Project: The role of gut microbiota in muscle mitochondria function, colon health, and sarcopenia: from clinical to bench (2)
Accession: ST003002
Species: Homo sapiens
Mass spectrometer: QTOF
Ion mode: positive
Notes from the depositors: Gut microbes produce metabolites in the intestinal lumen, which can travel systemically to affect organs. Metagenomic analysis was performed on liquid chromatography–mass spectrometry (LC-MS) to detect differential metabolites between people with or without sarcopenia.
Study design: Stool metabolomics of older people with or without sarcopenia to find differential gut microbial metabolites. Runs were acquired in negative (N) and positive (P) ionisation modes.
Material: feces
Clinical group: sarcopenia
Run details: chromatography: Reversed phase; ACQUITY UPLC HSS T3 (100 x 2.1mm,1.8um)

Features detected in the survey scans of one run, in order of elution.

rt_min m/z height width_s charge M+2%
6.44 181.123 3.1e2 2 - -
6.45 590.304 5.8e2 8 - -
6.45 348.326 5.0e2 3 - -
6.45 319.190 3.9e2 16 - -
6.45 561.338 3.8e2 18 - -
6.45 229.137 2.8e2 5 - -
6.45 99.979 2.7e2 4 - -
6.46 437.300 4.1e2 5 - -
6.46 491.298 3.0e2 4 - -
6.47 290.269 4.1e2 3 - -
6.49 281.174 2.9e2 11 - -
6.50 613.298 1.1e3 5 1 -
6.50 494.237 8.4e2 3 - -
6.50 465.282 4.4e2 48 - -
6.50 607.310 3.9e2 8 - -
6.51 655.379 5.1e2 2 - -
6.52 473.324 4.8e2 5 - -
6.53 241.180 4.9e2 46 - -
6.53 485.266 3.7e2 3 - -
6.54 491.297 3.2e2 4 - -
6.55 223.169 5.8e2 55 - -
6.55 302.215 4.9e2 5 - -
6.55 515.297 3.4e2 19 - -
6.55 526.430 3.0e2 5 - -
6.56 369.231 7.5e2 5 - -
6.56 347.182 3.0e2 9 - -
6.58 343.295 1.7e3 3 - -
6.58 461.409 1.3e3 3 1 -
6.58 444.225 8.5e2 4 - -
6.58 305.183 6.0e2 2 - -
6.58 180.102 3.7e2 2 - -
6.58 365.277 3.1e2 2 - -
6.59 295.145 6.0e2 5 - -
6.59 374.304 3.5e2 2 - -
6.59 486.259 1.1e3 3 1 -
6.59 547.359 3.4e2 9 - -
6.59 239.162 2.8e2 5 - -
6.59 229.140 2.4e2 5 - -
6.63 405.310 4.5e2 3 - -
6.64 95.085 6.6e2 20 - -
